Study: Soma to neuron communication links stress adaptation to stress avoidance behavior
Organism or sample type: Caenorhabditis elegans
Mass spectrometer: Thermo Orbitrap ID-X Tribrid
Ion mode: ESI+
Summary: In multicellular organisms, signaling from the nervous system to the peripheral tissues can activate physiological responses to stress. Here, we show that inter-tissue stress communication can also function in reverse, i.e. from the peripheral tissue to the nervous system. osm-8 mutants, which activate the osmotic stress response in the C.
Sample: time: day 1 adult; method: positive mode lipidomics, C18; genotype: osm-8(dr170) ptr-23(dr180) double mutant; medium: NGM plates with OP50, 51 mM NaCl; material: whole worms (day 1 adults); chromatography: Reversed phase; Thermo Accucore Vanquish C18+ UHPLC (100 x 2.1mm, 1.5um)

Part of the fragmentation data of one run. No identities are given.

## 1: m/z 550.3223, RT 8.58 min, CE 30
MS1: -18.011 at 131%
373.9505	100
261.0348	93
113.0837	90
197.9940	85

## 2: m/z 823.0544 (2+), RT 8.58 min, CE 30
184.0735	100
741.9626	11
971.8604	11
438.0342	10
476.6273	10

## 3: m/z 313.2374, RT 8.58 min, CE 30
71.4489	100
198.5079	98
162.8597	98
62.6349	95
58.1889	92
161.0704	92
66.4310	83

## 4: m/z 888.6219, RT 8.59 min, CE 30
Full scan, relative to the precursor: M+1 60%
184.0733	100
830.5688	5
119.0854	2
124.9994	2
185.0763	1

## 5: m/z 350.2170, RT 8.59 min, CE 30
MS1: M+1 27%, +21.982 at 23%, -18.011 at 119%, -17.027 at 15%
64.1194	100
109.3597	91
306.9823	82
105.1296	78

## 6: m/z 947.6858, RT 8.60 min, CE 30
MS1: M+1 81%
184.0736	100
301.0139	11
129.0340	8
344.7565	8
312.0075	8

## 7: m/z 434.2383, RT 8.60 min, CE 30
88.1119	100
100.8242	59
75.4937	58
224.3899	53

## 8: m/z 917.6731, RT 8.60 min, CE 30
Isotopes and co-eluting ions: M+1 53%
184.0737	100
160.9779	71

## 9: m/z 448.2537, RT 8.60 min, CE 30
88.1120	100
378.3959	29
129.8707	27
69.0284	25

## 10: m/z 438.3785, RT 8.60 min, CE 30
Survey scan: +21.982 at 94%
89.0595	100
133.0858	92
214.4632	77
164.5411	65
119.3321	65
120.1757	62
68.7532	62
134.1567	61

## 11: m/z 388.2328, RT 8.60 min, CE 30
88.1121	100
374.9274	39
262.9911	39
83.9684	37

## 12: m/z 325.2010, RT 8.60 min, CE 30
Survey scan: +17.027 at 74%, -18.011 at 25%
122.8003	100
170.6571	93
67.4568	92
114.4428	85
80.7971	84

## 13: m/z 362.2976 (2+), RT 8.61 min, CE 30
99.0444	100
102.0917	94
362.2993	88
113.0596	74
340.3212	69
302.1953	61
283.2632	54
323.0832	38
335.0755	37
91.8818	35

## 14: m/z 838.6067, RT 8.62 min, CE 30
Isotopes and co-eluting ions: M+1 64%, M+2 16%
184.0731	100
185.0772	3
780.5543	3
135.9362	2
125.0005	1

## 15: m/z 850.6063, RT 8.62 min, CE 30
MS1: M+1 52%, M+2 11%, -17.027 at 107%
184.0732	100
792.5593	6
184.0524	4
652.6244	2

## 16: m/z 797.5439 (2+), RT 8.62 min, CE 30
184.0729	100
447.6185	13
226.0541	10

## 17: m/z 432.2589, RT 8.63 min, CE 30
88.1122	100
123.0812	58
186.9507	56
165.1514	50

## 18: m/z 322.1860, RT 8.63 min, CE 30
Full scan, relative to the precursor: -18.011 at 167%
103.9388	100
99.4041	88
56.9127	87
97.1016	87
67.5338	87
58.7143	80

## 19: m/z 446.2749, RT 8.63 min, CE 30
88.1120	100
124.7718	55
315.5489	52
70.2410	52
122.2097	49
128.4751	47
185.7570	46

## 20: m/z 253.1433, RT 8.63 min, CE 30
117.3907	100
53.5564	97
130.3967	93
68.7301	91
63.4066	88
107.2442	87
84.9505	83

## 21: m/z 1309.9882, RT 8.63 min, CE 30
184.0732	100
1126.1663	12
263.9351	11
855.1506	11
209.2402	10

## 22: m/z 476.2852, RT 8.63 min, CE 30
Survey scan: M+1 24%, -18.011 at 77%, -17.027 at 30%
375.6956	100
66.2331	95
113.0589	90
69.6041	88
182.0859	87

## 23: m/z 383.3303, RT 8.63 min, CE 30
383.3300	100
301.0581	34
267.4692	33
347.4962	31
148.7835	30
189.8275	30
145.4909	29
50.6079	27

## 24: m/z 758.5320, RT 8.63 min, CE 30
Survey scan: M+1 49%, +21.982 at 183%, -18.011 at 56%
184.0741	100
617.5103	49
141.0010	29
185.0774	24

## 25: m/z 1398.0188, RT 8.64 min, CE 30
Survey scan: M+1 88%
184.0731	100
453.7692	7
460.8067	6
163.0739	6

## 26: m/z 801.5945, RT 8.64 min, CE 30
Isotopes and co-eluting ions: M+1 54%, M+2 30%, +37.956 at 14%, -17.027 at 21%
184.0730	100
619.4686	55
146.9817	41
86.0966	17
743.4719	15
185.0777	11
597.4865	11
664.1196	5
396.9424	4

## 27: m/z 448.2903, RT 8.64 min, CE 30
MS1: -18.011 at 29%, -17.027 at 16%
88.1119	100
147.1403	34
277.2325	32
99.0439	32

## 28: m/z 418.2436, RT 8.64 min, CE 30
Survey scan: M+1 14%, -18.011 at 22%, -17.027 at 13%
88.1120	100
405.8651	86
117.0555	85
103.1148	76

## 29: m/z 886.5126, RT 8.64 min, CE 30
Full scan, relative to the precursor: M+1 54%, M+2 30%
119.0852	100
427.2508	75
184.0737	14
428.2521	7
133.0648	6
129.0555	5
135.0799	5
111.0441	4
281.0704	4
462.4214	4
730.6787	4
159.1521	3
94.8907	3

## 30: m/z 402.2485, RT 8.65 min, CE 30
88.1121	100
209.3584	46
72.3071	43
201.2293	42
123.0804	41
248.6868	40
54.7688	39

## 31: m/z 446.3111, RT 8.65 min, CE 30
88.1121	100
301.0567	29
339.1261	28
102.1273	27

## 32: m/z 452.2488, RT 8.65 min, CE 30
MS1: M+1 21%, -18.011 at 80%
89.0592	100
77.4013	83
92.2072	72
121.2805	69
107.9005	66
52.8152	63
113.0294	63
63.6116	59

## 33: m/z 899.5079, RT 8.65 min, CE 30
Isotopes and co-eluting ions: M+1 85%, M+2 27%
184.0733	100
384.9634	52
109.4194	43
602.0344	42

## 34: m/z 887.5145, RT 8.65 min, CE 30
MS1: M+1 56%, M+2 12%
119.0852	100
428.2519	40
427.2511	38
184.0732	17
120.0888	11
429.2503	6
133.0649	6
149.8158	4
263.0610	4
135.0805	4

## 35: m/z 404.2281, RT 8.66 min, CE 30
88.1118	100
164.9181	75
255.0593	73
275.9137	69
273.2907	64

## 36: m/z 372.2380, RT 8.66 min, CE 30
88.1119	100
123.3807	29
130.8210	29
73.8320	28
142.2723	25
69.2826	25

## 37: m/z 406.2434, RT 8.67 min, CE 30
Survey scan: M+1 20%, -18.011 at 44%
88.1123	100
251.0462	82
99.0434	75
140.1744	74
358.8790	70
190.9097	69

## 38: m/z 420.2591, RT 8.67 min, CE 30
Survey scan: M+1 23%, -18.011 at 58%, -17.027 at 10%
59.0602	100
177.5226	94
75.3914	94
149.9447	86
57.3604	85
82.2460	80
103.2532	77
100.6277	76
71.9496	74

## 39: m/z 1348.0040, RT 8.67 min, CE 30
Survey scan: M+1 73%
184.0730	100
280.2761	12

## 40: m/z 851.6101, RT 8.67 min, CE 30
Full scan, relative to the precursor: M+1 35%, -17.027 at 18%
184.0732	100
669.4839	50
146.9813	24
185.0773	11
793.5004	8
154.9413	6
106.8969	5
179.0620	5
133.8526	4

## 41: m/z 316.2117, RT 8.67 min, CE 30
316.2145	100
136.0508	61
55.9514	57
122.1541	57

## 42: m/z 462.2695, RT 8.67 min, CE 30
88.1120	100
99.0435	77
102.1281	68
289.0731	57
442.4337	56

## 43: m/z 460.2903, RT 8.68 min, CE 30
159.0656	100
88.1121	57
119.0855	42
383.3130	42
123.0809	38

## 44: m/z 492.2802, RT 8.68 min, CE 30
102.1274	100
88.1120	58
109.8549	40
345.8604	38

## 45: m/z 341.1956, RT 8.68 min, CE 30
60.4008	100
81.3572	82

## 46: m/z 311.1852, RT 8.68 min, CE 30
123.0802	100
63.3020	94
58.2761	78
88.4948	77
225.7963	75
82.0878	74

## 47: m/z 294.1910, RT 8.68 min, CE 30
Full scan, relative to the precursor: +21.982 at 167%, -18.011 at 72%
189.9892	100
140.1890	88
136.5165	87
120.4273	81

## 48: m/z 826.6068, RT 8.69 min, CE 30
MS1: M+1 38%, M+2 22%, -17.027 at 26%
184.0731	100
643.4743	8
768.5417	8
146.9825	5
611.5051	4
590.5123	4
186.0728	4
651.1243	4

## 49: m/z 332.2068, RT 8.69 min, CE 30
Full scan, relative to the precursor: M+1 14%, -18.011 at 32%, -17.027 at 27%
169.0852	100
88.1121	99
151.9142	67
195.1594	67

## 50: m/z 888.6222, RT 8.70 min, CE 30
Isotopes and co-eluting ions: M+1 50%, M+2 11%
184.0728	100
119.0852	56
429.2500	21
428.2552	14
830.5641	8
120.0884	8
184.0928	7
361.2924	6

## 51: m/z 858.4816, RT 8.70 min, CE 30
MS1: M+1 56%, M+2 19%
184.0728	100
119.0852	97
429.2508	46
428.2541	33
427.2560	22
781.5797	18
135.9251	15
124.9117	14

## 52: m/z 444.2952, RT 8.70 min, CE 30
88.1121	100
112.3573	60
55.4493	54
228.9727	52

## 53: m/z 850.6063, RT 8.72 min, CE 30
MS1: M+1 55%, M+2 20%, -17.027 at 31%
184.0731	100
792.5563	7
735.0607	2
328.0472	2
240.1794	2
492.0427	2
218.1356	2
169.8868	2
767.0187	2
382.0708	2
267.7944	2

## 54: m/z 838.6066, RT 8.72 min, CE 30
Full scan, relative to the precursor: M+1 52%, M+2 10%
184.0731	100
780.5518	5
581.1429	2
275.2926	2
434.0150	2
210.0279	2

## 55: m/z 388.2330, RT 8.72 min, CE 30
88.1120	100
154.2495	29
185.5335	26
123.8175	24
75.5512	23
78.5762	23
97.5439	22
113.6810	21
111.1531	21

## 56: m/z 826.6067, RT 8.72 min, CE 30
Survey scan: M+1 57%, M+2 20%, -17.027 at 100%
184.0731	100
646.4872	9
146.9817	9
770.4786	3
645.4873	3
124.9995	2
624.5052	1

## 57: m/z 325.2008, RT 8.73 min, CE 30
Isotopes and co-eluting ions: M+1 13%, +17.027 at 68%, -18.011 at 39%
115.9594	100
52.3177	95
131.9643	95
71.6490	87
249.5176	81
164.3238	75

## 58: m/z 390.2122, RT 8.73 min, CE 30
149.0233	100
88.1118	26
167.0344	22
308.7007	16
282.8763	16
261.2361	15
169.0855	14

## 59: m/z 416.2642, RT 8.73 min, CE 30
88.1119	100
123.0804	40
190.5182	34
68.4916	33
148.5883	30

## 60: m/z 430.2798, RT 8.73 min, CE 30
88.1120	100
299.4082	58
77.4544	53
126.3973	53
77.5841	52
89.8903	49
70.5657	49
156.5423	46
57.2830	44

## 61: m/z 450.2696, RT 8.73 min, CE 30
88.1121	100
62.4896	63
97.0647	61
57.4792	59
144.8450	58
306.6335	57
128.3180	54

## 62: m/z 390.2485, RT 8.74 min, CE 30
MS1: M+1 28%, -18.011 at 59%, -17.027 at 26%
149.0234	100
88.1122	19
71.0855	17
73.9295	8

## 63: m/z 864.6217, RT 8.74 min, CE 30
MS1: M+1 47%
184.0731	100
806.5792	8
184.0522	5
581.7756	2
126.9404	2
274.2546	2
462.9540	2

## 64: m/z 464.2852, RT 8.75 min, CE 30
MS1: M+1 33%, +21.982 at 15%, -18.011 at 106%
301.9779	100
120.1756	92
114.2753	91
91.2438	88
328.3496	87
114.0965	85
164.2258	84
62.4699	82
110.4711	80

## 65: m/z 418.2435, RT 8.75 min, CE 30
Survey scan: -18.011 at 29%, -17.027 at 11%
88.1121	100
399.7872	41
277.2715	38
51.0652	38

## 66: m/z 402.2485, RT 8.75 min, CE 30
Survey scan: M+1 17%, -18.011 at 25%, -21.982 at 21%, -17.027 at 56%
88.1120	100
276.5938	91
93.3086	91
60.6141	90
69.0387	88
102.1278	87

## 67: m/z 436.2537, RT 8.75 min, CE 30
149.0239	100
100.6449	33
158.8048	27
102.6222	26
137.0678	25
162.4587	24

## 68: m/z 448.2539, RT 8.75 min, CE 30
88.1120	100
122.4851	35
58.8020	35
71.5347	35
116.8520	34

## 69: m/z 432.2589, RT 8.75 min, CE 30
88.1119	100
259.1053	53
209.2104	44
67.9791	39

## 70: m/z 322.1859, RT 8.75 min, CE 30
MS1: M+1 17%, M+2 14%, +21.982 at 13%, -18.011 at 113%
244.0035	100
76.5991	99
50.4947	95
172.8925	87
54.4090	80
58.0988	80
239.6611	79
51.3014	78
129.0292	73

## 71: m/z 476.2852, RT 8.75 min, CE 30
86.0085	100
80.5187	91

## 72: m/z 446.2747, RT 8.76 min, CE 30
88.1120	100
272.2108	60
99.0434	57
178.8239	54
56.0122	52

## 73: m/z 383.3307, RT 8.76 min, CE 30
383.3309	100
362.2741	28
109.9556	26
163.1473	25
58.0631	24

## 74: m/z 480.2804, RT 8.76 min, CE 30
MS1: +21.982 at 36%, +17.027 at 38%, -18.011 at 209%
81.3811	100
188.0467	97
166.0341	87
190.2649	84
286.7877	84
117.7337	84
84.7863	79
59.1489	75

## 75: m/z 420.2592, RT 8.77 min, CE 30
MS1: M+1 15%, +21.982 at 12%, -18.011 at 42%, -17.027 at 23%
66.2189	100
106.5624	88
258.8651	86
65.6541	83
170.9747	81
55.9217	79
66.2105	76
63.2773	74

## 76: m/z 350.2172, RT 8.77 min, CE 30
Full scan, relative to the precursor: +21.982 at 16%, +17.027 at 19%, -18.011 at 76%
55.1268	100
62.7660	97
62.2554	85
110.3039	82
55.5253	76

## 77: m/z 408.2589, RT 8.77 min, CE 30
199.7866	100
187.1115	96
242.2025	96
99.0446	96

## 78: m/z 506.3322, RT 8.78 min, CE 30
88.1113	100
60.0714	93
269.0662	85
235.8451	78

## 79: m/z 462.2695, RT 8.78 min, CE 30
136.2778	100
61.7903	97
230.2689	97
122.4757	91

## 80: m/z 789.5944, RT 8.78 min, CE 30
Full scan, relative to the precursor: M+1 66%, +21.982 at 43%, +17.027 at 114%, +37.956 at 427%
184.0734	100
607.4712	55
146.9821	44
185.0769	19
731.4644	18
288.0831	14
729.7847	13

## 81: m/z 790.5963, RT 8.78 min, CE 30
184.0731	100
146.9815	97
607.4672	92
731.4662	37
86.0964	28
585.4881	22
608.4751	17
462.7108	7

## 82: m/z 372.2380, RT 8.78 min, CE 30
88.1120	100
331.2422	61
194.8465	61
236.2913	52
204.9553	48

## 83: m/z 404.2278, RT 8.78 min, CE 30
88.1119	100
305.1469	70
70.0139	66
255.5616	59
69.2679	56

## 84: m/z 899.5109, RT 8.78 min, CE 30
184.0737	100
631.1852	45
625.8469	43
123.9845	40
173.7840	37

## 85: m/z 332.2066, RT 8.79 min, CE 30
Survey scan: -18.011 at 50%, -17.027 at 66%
86.0634	100
165.4470	93
54.9982	89
200.3931	85
72.8698	83

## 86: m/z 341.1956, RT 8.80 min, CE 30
258.0697	100
140.0935	99
74.9291	94
71.7741	92
107.6050	90
138.5830	89
50.3573	88

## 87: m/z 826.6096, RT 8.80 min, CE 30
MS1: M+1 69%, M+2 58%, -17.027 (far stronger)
184.0733	100
120.9963	5
94.5214	5
87.0994	5

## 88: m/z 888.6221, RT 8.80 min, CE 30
184.0728	100
614.3305	16
758.2657	16
94.5338	16
216.5106	15
105.3916	13

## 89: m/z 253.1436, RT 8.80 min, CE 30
55.4841	100
55.9780	95
52.3595	89

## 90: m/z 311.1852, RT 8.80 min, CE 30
109.1011	100
77.8170	96
65.6879	90
164.8130	88
135.3845	85

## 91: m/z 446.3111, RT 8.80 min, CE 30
373.1984	100
64.5344	97
409.1084	96
234.3794	90
125.9839	85
143.3927	79
